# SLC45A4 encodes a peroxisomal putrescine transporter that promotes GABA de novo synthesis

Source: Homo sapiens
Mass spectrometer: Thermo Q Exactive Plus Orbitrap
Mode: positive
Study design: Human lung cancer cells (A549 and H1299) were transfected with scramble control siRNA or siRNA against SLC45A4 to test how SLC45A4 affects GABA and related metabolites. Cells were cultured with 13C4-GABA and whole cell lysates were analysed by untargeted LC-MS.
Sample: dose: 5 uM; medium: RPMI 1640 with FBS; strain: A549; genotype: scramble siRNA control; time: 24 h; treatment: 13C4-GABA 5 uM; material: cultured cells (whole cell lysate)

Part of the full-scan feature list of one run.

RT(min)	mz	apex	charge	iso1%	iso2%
1.31	820.523	5.2e4	-	-	-
1.31	855.568	5.1e4	-	-	-
1.32	776.554	2.3e5	-	-	-
1.32	738.540	2.2e5	1	54	-
1.32	778.571	1.7e5	1	42	-
1.32	714.540	1.4e5	-	-	-
1.32	400.270	1.2e5	-	-	-
1.32	554.904	1.2e5	-	-	-
1.32	864.568	1.1e5	-	-	-
1.32	796.524	1.0e5	-	-	-
1.32	410.761	1.0e5	-	-	-
1.32	773.526	9.2e4	-	-	-
1.32	788.518	9.0e4	-	-	-
1.32	796.074	8.5e4	-	-	-
1.32	571.931	7.8e4	-	-	-
1.32	840.620	7.7e4	-	-	-
1.32	830.519	7.0e4	-	-	-
1.32	755.573	6.3e4	-	-	-
1.32	312.362	5.7e4	-	-	-
1.32	795.570	2.8e5	-	-	-
1.32	369.351	1.2e5	-	-	-
1.32	386.255	8.9e4	-	-	-
1.32	782.058	8.3e4	-	-	-
1.32	710.511	6.5e4	-	-	-
1.32	184.073	6.5e4	-	-	-
1.33	801.618	1.4e5	-	-	-
1.33	737.578	1.3e5	-	-	-
1.33	772.074	1.2e5	-	-	-
1.33	822.632	1.2e5	1	54	-
1.33	865.648	7.8e4	-	-	-
1.33	712.524	6.3e4	-	-	-
1.33	700.526	2.7e5	1	44	-
1.33	798.597	2.4e5	-	-	-
1.33	702.505	2.1e5	1	46	-
1.33	740.555	2.1e5	-	-	-
1.33	738.505	1.9e5	1	62	-
1.33	709.546	1.6e5	-	-	-
1.33	771.513	1.2e5	-	-	-
1.33	775.544	1.2e5	-	-	-
1.33	731.573	7.3e4	-	-	-
